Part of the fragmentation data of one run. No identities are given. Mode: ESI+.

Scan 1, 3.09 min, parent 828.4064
{"peaks": [[131.1230,7],[242.1480,8],[276.1250,8],[331.7513,6],[341.2202,10],[401.1288,13],[488.1993,100],[489.2020,36],[535.0817,7],[553.2951,7],[587.2652,13],[588.2707,20],[811.3889,8],[828.4028,23]]}

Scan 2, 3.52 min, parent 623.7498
{"peaks": [[120.0849,12],[214.1684,14],[230.1499,12],[326.2135,14],[341.2497,14],[357.2292,12],[421.3571,15],[429.8414,14],[449.1551,14],[465.8249,18],[502.2918,15],[586.6047,16],[602.9899,12],[622.0258,100]]}

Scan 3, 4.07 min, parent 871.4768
{"peaks": [[173.1223,10],[316.1474,26],[326.1722,24],[411.2325,13],[413.2058,10],[425.2402,15],[443.2498,100],[444.2518,27],[444.3407,10],[641.3148,13],[736.3782,11],[754.4023,23],[755.3925,16],[871.4766,33]]}

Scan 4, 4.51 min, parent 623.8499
{"peaks": [[170.0612,13],[177.0623,15],[187.1118,15],[205.0150,13],[272.1730,13],[283.1108,11],[300.1667,11],[301.1455,11],[311.9373,12],[355.0649,11],[415.9723,11],[523.0073,10],[622.0299,100],[622.1370,11]]}

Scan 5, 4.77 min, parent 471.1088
{"peaks": [[171.1090,9],[207.0482,9],[247.0482,100],[248.0482,25],[248.0820,10],[249.0598,10],[249.7360,10],[280.9309,11],[295.1938,10],[298.9796,10],[314.9602,18],[391.9285,13],[416.2520,10],[452.8445,9]]}

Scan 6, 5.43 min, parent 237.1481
{"peaks": [[100.9929,11],[141.0674,8],[154.0722,10],[154.0993,11],[167.0615,11],[168.0768,13],[179.0616,9],[180.0688,29],[193.0768,51],[194.0849,100],[195.0903,15],[206.0781,11],[207.0561,11],[226.0708,12]]}

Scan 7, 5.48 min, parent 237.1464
{"peaks": [[47.9212,15],[115.0526,14],[119.0851,10],[136.0858,10],[151.0523,12],[151.0792,11],[165.0941,12],[166.0651,20],[168.0699,10],[179.0618,29],[180.0710,42],[193.0752,52],[194.0843,100],[195.0913,18]]}

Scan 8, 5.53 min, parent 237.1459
{"peaks": [[127.0446,10],[166.0647,11],[168.0680,32],[169.0742,11],[179.0631,33],[180.0668,37],[191.0836,12],[192.0713,28],[193.0764,64],[193.9021,10],[194.0849,100],[195.0890,29],[225.0582,10],[226.0709,24]]}

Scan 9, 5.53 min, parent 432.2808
{"peaks": [[100.0761,22],[132.0764,20],[136.0951,21],[142.9387,25],[171.0156,21],[217.0788,22],[221.1569,21],[263.1670,20],[332.1718,26],[343.0665,21],[356.2587,20],[397.3586,29],[417.2630,21],[432.2819,100]]}

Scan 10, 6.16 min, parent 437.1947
{"peaks": [[86.0953,9],[109.0666,10],[111.0476,9],[142.9362,11],[162.0459,9],[237.0401,11],[243.0670,9],[254.9066,10],[277.0961,10],[293.0088,9],[317.0238,11],[389.3749,10],[394.9764,10],[437.1926,100]]}

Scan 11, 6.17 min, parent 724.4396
{"peaks": [[133.0443,7],[216.0664,8],[237.2237,7],[313.3229,7],[332.2621,7],[343.0956,8],[366.2307,7],[405.0783,9],[436.9467,7],[437.1942,100],[438.1962,25],[439.2080,8],[453.1874,7],[465.1046,11]]}

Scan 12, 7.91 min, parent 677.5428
{"peaks": [[108.0291,13],[184.0727,26],[200.1996,12],[222.8747,12],[304.2610,34],[305.2686,17],[333.1833,12],[347.2568,21],[350.2668,100],[351.2699,31],[377.2646,16],[379.2201,20],[383.1909,12],[577.5226,16]]}

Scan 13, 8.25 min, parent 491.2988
{"peaks": [[107.0890,13],[126.0718,12],[143.9790,12],[163.1485,12],[165.1196,12],[189.0255,12],[194.0791,14],[249.2136,16],[251.0149,14],[268.1902,16],[413.3181,34],[414.3247,17],[449.3322,12],[491.3006,100]]}

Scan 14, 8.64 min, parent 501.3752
{"peaks": [[98.0718,12],[125.0006,15],[131.0913,13],[186.9896,14],[200.0140,13],[235.0338,11],[288.2546,12],[319.2541,20],[354.7431,15],[366.0940,13],[421.3453,14],[448.2502,12],[498.1400,15],[501.3741,100]]}

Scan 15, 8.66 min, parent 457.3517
{"peaks": [[101.0687,10],[134.9980,10],[137.1008,11],[153.9709,10],[158.1100,10],[222.1036,10],[243.0979,12],[258.2785,11],[259.0681,14],[292.0771,10],[322.2299,22],[331.2192,13],[345.2232,11],[457.3513,100]]}

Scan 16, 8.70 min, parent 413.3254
{"peaks": [[113.0974,8],[123.1165,8],[125.0006,9],[181.1191,10],[195.0331,8],[195.1108,9],[199.0510,10],[208.1435,9],[293.8228,10],[307.1394,8],[375.3289,9],[398.4330,8],[410.4835,10],[413.3232,100]]}

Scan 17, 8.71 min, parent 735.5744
{"peaks": [[85.1004,4],[164.0309,4],[184.0739,33],[245.2414,4],[290.2087,4],[375.2866,6],[376.2840,4],[376.3271,5],[377.1140,4],[377.2692,5],[377.3116,6],[379.2823,100],[380.2895,25],[381.2879,5]]}

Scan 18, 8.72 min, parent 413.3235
{"peaks": [[101.0708,12],[107.0870,13],[109.1035,11],[115.0740,12],[137.0964,11],[158.9637,10],[184.0754,11],[191.1083,10],[204.1168,10],[249.2170,11],[314.2871,20],[377.3186,11],[411.4836,13],[413.3247,100]]}

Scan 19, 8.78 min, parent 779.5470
{"peaks": [[85.1003,10],[178.1165,13],[184.0717,100],[242.9121,11],[278.9687,13],[356.9965,11],[361.1888,11],[369.3184,11],[483.3665,10],[523.6166,10],[665.9267,11],[717.1338,12],[777.5237,12],[779.5503,70]]}

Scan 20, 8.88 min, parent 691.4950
{"peaks": [[89.0604,7],[144.8485,8],[184.0722,32],[185.0782,9],[202.0362,7],[311.1340,9],[347.2911,7],[363.2584,11],[399.2149,7],[549.4900,15],[551.5117,14],[568.7141,8],[689.4760,13],[691.4951,100]]}

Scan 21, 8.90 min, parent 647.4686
{"peaks": [[237.1869,8],[264.2771,8],[301.2179,8],[319.2289,8],[333.0740,8],[350.2702,7],[363.2785,10],[377.2704,8],[427.2162,8],[450.9473,9],[466.1896,8],[565.3010,9],[645.4462,10],[647.4722,100]]}

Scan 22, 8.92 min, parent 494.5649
{"peaks": [[101.0727,6],[111.1210,6],[145.1022,6],[147.0771,7],[166.9509,6],[184.0762,11],[199.0732,6],[242.0114,6],[301.2145,6],[315.2037,6],[353.2880,6],[414.3361,6],[434.3868,9],[494.5675,100]]}

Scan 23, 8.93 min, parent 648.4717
{"peaks": [[125.0739,19],[126.0963,15],[133.1016,15],[134.1034,15],[159.0814,17],[319.2148,15],[321.1996,24],[321.2484,17],[337.0985,16],[353.1386,21],[405.2914,26],[409.1170,15],[431.2563,15],[648.4747,100]]}

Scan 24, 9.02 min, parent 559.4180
{"peaks": [[101.0728,12],[109.0999,13],[175.0231,11],[199.9410,13],[255.1831,11],[284.2963,11],[293.1781,11],[305.2438,11],[337.2193,15],[445.3638,13],[499.3210,14],[517.3268,20],[550.6292,15],[559.4200,100]]}

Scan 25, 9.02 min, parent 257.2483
{"peaks": [[79.0559,15],[115.9628,14],[145.0688,13],[146.0585,31],[147.0679,19],[148.0793,14],[162.0511,13],[172.0882,19],[175.0611,100],[176.0672,19],[186.0576,24],[187.0712,18],[188.0719,25],[200.1069,11]]}

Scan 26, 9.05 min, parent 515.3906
{"peaks": [[123.1201,14],[173.0990,10],[207.0807,12],[247.0405,11],[268.1917,12],[291.1911,10],[303.0975,14],[307.2331,11],[332.2437,10],[354.2449,12],[452.7641,13],[466.3183,11],[469.8146,10],[515.3937,100]]}

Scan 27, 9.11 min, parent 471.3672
{"peaks": [[85.0674,16],[111.0896,13],[116.0548,13],[136.1182,12],[140.0757,13],[149.0217,12],[195.1496,14],[203.1098,12],[229.1259,12],[288.2378,12],[311.2147,13],[369.2269,15],[383.1791,13],[471.3679,100]]}

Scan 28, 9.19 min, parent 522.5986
{"peaks": [[95.0831,12],[187.1391,13],[189.1157,12],[210.8854,12],[264.2628,16],[284.0548,11],[365.7288,12],[376.2535,13],[399.3300,12],[435.3445,16],[456.9954,12],[477.3286,13],[520.3334,12],[522.5959,100]]}

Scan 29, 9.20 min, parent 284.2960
{"peaks": [[91.0559,22],[93.0694,15],[102.0911,31],[106.0795,14],[128.0685,16],[130.1284,15],[141.0746,14],[142.0822,17],[144.0961,14],[186.0586,34],[212.1056,14],[228.8886,14],[267.1387,32],[284.2977,100]]}

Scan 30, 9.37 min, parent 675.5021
{"peaks": [[149.0751,14],[233.0723,15],[269.0228,14],[286.0887,13],[293.2812,14],[347.2940,20],[348.2973,18],[349.2684,16],[379.2864,15],[393.3034,13],[403.3162,16],[422.3333,14],[673.4700,14],[675.5015,100]]}

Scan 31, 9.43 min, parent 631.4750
{"peaks": [[111.0792,11],[147.0049,11],[151.1013,13],[165.1183,10],[239.0952,12],[261.1041,12],[262.1812,13],[265.2737,11],[304.2584,11],[349.2797,11],[352.2505,11],[362.3112,10],[376.2962,11],[631.4787,100]]}

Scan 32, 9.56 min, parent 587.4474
{"peaks": [[101.0728,21],[130.0804,13],[161.0985,32],[166.0891,14],[173.1589,14],[255.1416,13],[261.2260,13],[294.8287,13],[303.2258,13],[315.1968,15],[317.1301,13],[319.0871,15],[543.4275,15],[587.4507,100]]}

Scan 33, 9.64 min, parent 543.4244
{"peaks": [[86.0990,16],[101.0747,14],[124.0876,14],[146.9903,17],[190.1092,13],[229.1950,13],[237.1809,13],[251.1283,14],[261.1038,14],[267.1772,14],[354.1927,12],[359.2384,13],[540.6229,17],[543.4212,100]]}

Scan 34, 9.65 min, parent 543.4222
{"peaks": [[131.0866,11],[137.1312,19],[145.0758,12],[235.0916,13],[245.0420,12],[261.1617,12],[265.1439,11],[340.2737,11],[463.2374,11],[466.4259,13],[540.5397,12],[541.3707,17],[541.8345,15],[543.4240,100]]}

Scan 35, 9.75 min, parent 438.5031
{"peaks": [[93.0683,18],[106.0609,22],[132.1025,17],[189.1650,18],[214.2588,24],[218.1637,17],[263.0379,17],[263.2346,22],[265.2217,22],[392.2280,17],[404.3627,17],[415.9037,17],[428.1539,17],[438.5045,100]]}

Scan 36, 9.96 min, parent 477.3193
{"peaks": [[77.0381,61],[109.1040,44],[124.0838,71],[147.1253,52],[181.1109,46],[198.1209,47],[228.2344,47],[243.1415,42],[348.2326,42],[391.2836,46],[428.9685,46],[431.3558,76],[474.4494,52],[475.3777,100]]}

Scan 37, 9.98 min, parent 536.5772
{"peaks": [[99.0566,5],[107.0870,5],[109.1012,8],[124.0889,5],[217.1930,5],[264.2677,6],[282.2711,7],[284.2989,10],[408.7797,5],[426.8050,7],[495.3000,11],[496.3072,7],[533.3896,6],[536.5751,100]]}

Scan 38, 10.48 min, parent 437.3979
{"peaks": [[121.0649,80],[121.0975,77],[123.0457,77],[123.1163,76],[124.0864,73],[142.0984,77],[177.1665,86],[209.9595,74],[211.0872,75],[291.2148,88],[323.1474,76],[383.3537,93],[435.2534,79],[435.4055,100]]}

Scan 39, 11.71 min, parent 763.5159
{"peaks": [[83.0462,10],[100.9008,11],[101.0721,41],[112.8478,13],[184.0728,100],[185.0757,10],[211.0959,10],[214.1596,10],[228.1097,11],[307.1807,13],[313.0896,11],[344.2339,10],[462.2450,10],[603.5367,11]]}

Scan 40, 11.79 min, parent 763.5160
{"peaks": [[98.0753,14],[100.0918,12],[101.0707,100],[102.0746,18],[138.0753,9],[164.0108,9],[184.0728,51],[185.0781,27],[241.1923,9],[404.2061,9],[430.3357,10],[455.3219,9],[468.3676,9],[480.3290,9]]}

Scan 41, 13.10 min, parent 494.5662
{"peaks": [[85.0801,3],[85.1021,3],[133.0832,4],[176.0770,3],[240.2765,6],[242.2851,6],[270.3168,4],[273.1560,3],[284.2992,3],[310.3068,3],[324.3134,4],[347.1241,3],[475.2676,3],[494.5662,100]]}

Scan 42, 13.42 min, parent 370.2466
{"peaks": [[124.0873,100],[160.9975,8],[188.0919,9],[193.8825,8],[220.9172,9],[230.0021,8],[230.1408,15],[250.9345,8],[268.2682,16],[276.8975,9],[305.8828,9],[313.1742,9],[324.3290,8],[365.8046,9]]}

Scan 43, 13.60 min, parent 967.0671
{"peaks": [[164.0051,11],[286.8924,11],[369.9830,12],[719.2585,19],[743.8056,13],[748.7579,13],[799.0330,15],[808.7491,16],[826.0023,12],[876.5752,23],[922.0024,100],[923.0173,37],[924.0138,14],[928.5054,20]]}

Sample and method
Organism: Pseudomonas aeruginosa
MS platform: maXis
Sample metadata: strain: PACF08; treatment: bicarbonate
Project: Bicarbonate and Pseudomonas 3D
